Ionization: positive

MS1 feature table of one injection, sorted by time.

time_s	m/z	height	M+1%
826	245.883	4.9e1	-
827	703.308	7.2e1	52
828	618.421	4.8e1	-
829	573.489	4.6e1	-
829	573.498	4.5e1	-
830	618.434	7.5e1	-
830	280.264	7.4e1	-
830	623.292	5.9e1	-
831	615.412	1.4e2	-
831	101.967	4.3e1	-
832	599.416	1.6e2	-
832	313.276	6.7e1	-
832	317.215	6.0e1	-
832	632.407	5.5e1	-
833	383.259	6.6e1	-
834	595.476	4.6e1	-
834	391.283	4.3e1	-
835	689.298	5.3e1	-
836	634.426	9.5e1	-
836	571.484	7.2e1	-
836	581.413	4.9e1	-
837	688.305	5.0e1	-
837	719.307	4.8e1	-
837	817.517	4.8e1	-
837	732.559	6.4e1	-
837	264.240	6.1e1	-
837	269.175	5.4e1	-
838	670.301	1.6e2	-
838	703.306	1.0e2	53
838	669.280	8.3e1	-
838	140.995	4.6e1	-
839	177.057	6.8e1	-
839	632.403	5.9e1	-
839	665.410	4.8e1	-
839	688.312	4.5e1	-
840	600.420	1.4e2	44
840	245.231	5.4e1	-
840	672.298	1.7e2	57
840	623.295	7.4e1	42
841	313.275	5.5e1	-
841	705.286	5.2e1	-
841	531.388	4.5e1	-
842	335.154	9.5e1	-
842	449.124	4.3e1	-
842	280.239	1.5e2	-
842	337.158	7.3e1	-
842	709.485	6.1e1	-
842	261.221	5.4e1	-
842	704.302	4.9e1	-
843	732.567	6.1e1	-
843	957.467	5.0e1	-
843	533.337	4.9e1	-
843	229.147	4.4e1	-
843	879.521	7.0e1	-
844	779.552	8.4e1	37
844	687.307	8.5e1	-
844	597.489	7.5e1	-
844	509.190	6.8e1	-
844	719.294	5.6e1	-
844	243.887	4.6e1	-
845	544.196	6.7e1	-
845	495.326	5.4e1	-
845	451.280	8.1e1	-
845	1054.383	4.3e1	-
846	817.486	1.1e2	-
846	656.288	1.1e2	-
846	244.955	1.0e2	-
846	955.458	2.2e2	42
846	571.477	8.4e1	-
846	182.965	7.9e1	-
846	437.105	4.6e1	-
847	605.118	1.3e2	40
847	670.298	1.0e2	-
847	656.285	1.0e2	-
847	169.028	7.5e1	-
847	595.483	6.2e1	-
847	1403.734	5.8e1	-
847	549.338	5.3e1	-
848	585.221	7.7e1	-
848	597.496	6.5e1	-
848	550.368	5.5e1	-
848	481.317	5.4e1	-
848	423.112	5.3e1	-
848	649.416	1.2e2	-
848	665.411	7.3e1	-
848	355.286	6.2e1	-
848	181.124	5.0e1	-
848	467.288	4.6e1	-
849	879.533	1.1e2	-
849	264.241	6.7e1	-
849	818.489	5.6e1	-
849	740.526	4.5e1	-
849	619.434	7.1e1	-
849	583.432	6.9e1	-
849	435.290	6.7e1	-
849	705.450	6.2e1	-
849	687.307	6.0e1	-
849	533.349	5.6e1	-
849	613.399	5.1e1	-
849	574.411	4.3e1	-
850	597.395	7.3e1	-
850	1053.381	6.9e1	-
850	245.227	6.2e1	-
850	488.229	5.8e1	-
850	399.255	5.2e1	-
850	573.487	4.7e1	-
850	824.562	4.5e1	-
850	736.507	4.3e1	-
850	506.193	1.9e2	-
850	383.261	1.3e2	29
850	584.435	4.9e1	-
850	487.352	4.7e1	-
850	614.392	4.3e1	-
851	956.462	1.1e2	-
851	433.270	7.7e1	-
851	598.402	7.6e1	-
851	797.528	5.4e1	-
851	991.562	4.8e1	-
851	631.409	1.1e2	-
851	672.432	9.9e1	69
851	573.406	9.4e1	-
851	451.284	8.1e1	-
851	435.298	5.1e1	-
851	1054.383	4.9e1	-
851	487.361	4.5e1	-
851	1055.400	4.4e1	-
852	1401.725	8.0e1	80
852	477.223	6.1e1	-
852	529.394	4.6e1	-
852	581.412	1.4e2	47
852	796.531	8.3e1	-
852	673.425	7.0e1	-
852	229.142	4.9e1	-
853	801.487	2.0e2	59
853	632.412	9.3e1	-
853	671.286	5.9e1	49
853	810.545	4.7e1	-
853	817.474	1.0e2	-
853	495.328	6.6e1	-
853	501.365	6.6e1	-
854	899.542	1.0e2	-
854	317.212	9.5e1	-
854	1402.747	6.8e1	-
854	663.425	4.8e1	-
854	528.316	4.3e1	-
854	650.423	7.6e1	-
854	451.276	7.2e1	-
854	743.485	5.7e1	-
854	645.404	4.5e1	-
854	689.412	4.5e1	-
854	606.127	4.5e1	-
855	802.499	1.1e2	-
855	581.407	1.2e2	-
855	597.403	6.7e1	-
855	423.107	4.4e1	-
856	665.415	5.7e1	-
856	595.476	5.5e1	-
856	555.171	4.4e1	-
856	810.534	4.6e1	-
857	631.403	8.7e1	-
857	495.335	5.6e1	-
857	355.285	5.3e1	-
857	1402.725	5.2e1	-
857	381.250	4.4e1	-
857	409.090	4.3e1	-
858	597.494	7.2e1	-
858	707.474	7.0e1	-
859	880.530	5.9e1	-
859	264.245	5.9e1	-
859	383.257	5.8e1	-
859	732.564	5.3e1	-
859	557.167	4.4e1	-
859	779.551	1.8e2	36
859	508.189	8.0e1	-
860	339.284	1.1e2	-
860	741.467	6.2e1	-
860	573.494	5.4e1	-
860	549.336	5.9e1	-
860	752.506	5.8e1	-
861	477.221	6.2e1	52
861	665.406	4.3e1	-
861	555.176	4.3e1	-
862	269.177	9.2e1	-
862	703.286	4.6e1	-
862	740.521	4.8e1	-
863	920.525	7.3e1	-
863	549.345	5.4e1	-
863	669.286	5.2e1	-
864	672.427	5.9e1	61
864	689.282	5.0e1	-
864	712.462	5.0e1	-
865	879.525	9.5e1	-
865	920.519	6.6e1	-
865	245.229	5.3e1	-
865	597.482	1.1e2	51
865	672.295	7.1e1	-
865	557.176	4.4e1	-
866	652.263	6.2e1	-
866	509.191	4.9e1	-
866	391.287	4.3e1	-
866	607.112	6.7e1	-
866	363.151	6.2e1	-
866	817.498	5.1e1	-
866	658.291	5.0e1	-
866	488.236	4.9e1	-
867	403.156	4.6e1	-
867	705.453	6.2e1	57
867	1053.397	6.1e1	55
867	673.296	4.8e1	-
867	367.195	4.5e1	-
868	709.488	6.7e1	-
868	732.560	6.6e1	-
868	595.480	5.9e1	-
868	703.287	6.0e1	-
868	736.493	5.4e1	-
868	989.566	5.1e1	-
869	687.286	6.7e1	-
869	670.293	6.7e1	-
869	989.543	5.8e1	-
869	606.127	4.5e1	-
869	671.294	1.7e2	-
870	544.194	4.7e1	-
870	759.479	5.3e1	-
870	488.225	5.2e1	-
870	685.277	5.1e1	56
871	800.487	1.6e2	57
871	229.145	6.7e1	-
871	669.273	5.7e1	-
871	660.262	4.6e1	-
871	256.265	2.1e2	-
871	636.269	1.2e2	-
871	705.444	5.6e1	-
872	115.968	5.1e1	-
872	659.261	1.1e2	-
872	184.986	4.8e1	-
873	815.446	6.5e1	-
873	606.127	4.5e1	-
873	794.516	8.7e1	55
873	657.440	5.2e1	-
873	743.480	4.9e1	-
874	784.489	7.4e1	-
874	709.480	7.2e1	51
874	639.432	5.3e1	-
874	571.477	1.1e2	-
874	634.425	1.0e2	54
874	593.287	5.4e1	-
875	656.434	1.1e2	-
875	687.295	5.8e1	-
875	557.167	4.7e1	-
875	257.270	4.5e1	-
875	796.522	4.4e1	-
875	584.430	1.1e2	-
875	801.482	9.9e1	-
875	636.259	8.0e1	-
875	557.402	6.0e1	-
875	182.962	5.6e1	-
875	466.297	4.4e1	-
876	583.423	1.6e2	-
876	582.413	5.5e1	-
876	495.338	5.3e1	-
876	815.437	4.7e1	-
876	790.356	1.1e2	-
876	598.423	8.9e1	-
876	785.491	4.5e1	68
877	659.272	1.0e2	44
877	631.400	7.7e1	-
877	573.494	5.6e1	-
877	509.186	5.1e1	-
877	597.487	1.2e2	-
877	451.280	7.0e1	-
877	619.424	6.4e1	-
877	644.285	6.0e1	-
877	572.469	5.4e1	-
877	533.345	5.1e1	-
877	565.409	5.1e1	-
877	650.427	4.7e1	-
878	639.411	7.5e1	-
878	672.432	5.3e1	-
878	625.452	4.9e1	-
878	634.427	9.4e1	-
878	632.408	6.3e1	-
878	363.148	5.2e1	-
878	802.492	5.1e1	-
879	709.488	7.2e1	-
879	649.416	7.6e1	52
879	563.271	7.4e1	45
879	433.266	7.0e1	-
879	742.295	6.3e1	47
879	1401.724	5.1e1	-
880	263.190	1.4e2	-
880	880.529	6.4e1	-
880	265.072	6.3e1	-
881	643.287	1.3e2	-
881	541.393	1.2e2	45
881	533.340	4.6e1	-
881	719.457	4.3e1	-
881	264.741	2.1e2	-
881	487.223	2.1e2	-
881	710.509	1.3e2	-
881	339.284	9.5e1	-
881	631.411	7.5e1	-
881	328.252	7.1e1	-
881	606.126	4.4e1	-
882	626.282	8.3e1	-
882	559.403	8.3e1	-
882	555.175	6.3e1	-
882	641.291	4.7e1	-
882	222.185	2.1e2	-
882	292.231	2.1e2	-
882	262.846	1.7e2	-
882	627.287	1.5e2	54
882	879.528	1.1e2	-
882	595.474	6.8e1	-
882	989.550	5.3e1	-
882	642.285	5.1e1	-
882	528.313	4.6e1	-
883	919.520	2.0e2	-
883	494.328	1.9e2	35
883	480.314	1.4e2	-
883	899.542	1.2e2	-
883	752.503	6.1e1	-
883	705.444	6.0e1	-
883	721.443	5.6e1	-
883	265.192	5.4e1	-
883	957.460	4.7e1	58
883	294.248	4.5e1	-
883	278.252	1.6e2	22
883	817.483	6.6e1	60
883	606.119	4.6e1	-
884	264.199	1.6e2	-
884	264.543	1.4e2	-
884	263.956	9.4e1	-
884	264.868	9.4e1	-
884	738.495	6.0e1	-
884	711.515	5.7e1	-
884	549.338	4.5e1	-
884	777.470	4.3e1	-
884	799.466	2.2e2	-
884	494.328	1.8e2	-
884	310.242	1.4e2	26
884	245.222	7.2e1	-
884	740.517	5.5e1	-
885	799.473	2.1e2	62
885	643.453	5.3e1	-
885	572.483	4.4e1	-
885	795.526	4.4e1	-
886	815.440	5.9e1	-
886	956.447	5.6e1	-
886	1053.385	5.2e1	-
886	740.529	4.3e1	-
886	238.183	4.3e1	-
886	920.525	1.1e2	42
886	731.471	6.2e1	-
886	557.170	5.8e1	-
887	685.294	1.2e2	-
887	658.296	5.9e1	-
887	509.184	4.3e1	-
887	339.287	8.8e1	-
887	703.303	7.3e1	-
888	730.548	5.9e1	-
888	672.279	4.4e1	-
888	765.475	4.3e1	-
888	675.293	4.3e1	-
888	659.306	1.1e2	-
888	794.515	8.8e1	-
888	313.276	6.6e1	-
888	956.462	6.1e1	-
888	435.292	5.6e1	-
888	383.266	5.4e1	-
888	549.330	5.0e1	-
888	719.444	4.4e1	-
889	687.305	1.2e2	-
889	149.025	7.2e1	-
889	686.294	6.8e1	-
889	732.573	5.8e1	-
889	466.292	4.3e1	-
889	270.281	1.1e2	-
889	709.481	8.1e1	-
889	177.056	7.6e1	-
890	658.311	5.1e1	-
890	759.450	4.9e1	-
890	317.212	4.4e1	-
890	242.959	1.2e2	-
890	403.153	6.2e1	-
890	495.334	5.3e1	-
890	752.516	4.8e1	-
891	707.466	8.5e1	-
891	585.221	6.4e1	-
891	607.295	5.2e1	-
891	473.260	5.2e1	-
891	269.177	7.5e1	-
891	634.432	6.4e1	-
891	688.308	5.3e1	-
891	381.246	4.9e1	-
891	802.468	4.8e1	-
892	745.485	1.1e2	-
892	595.480	8.1e1	-
892	143.960	6.6e1	-
892	383.260	4.4e1	-
892	229.146	6.7e1	-
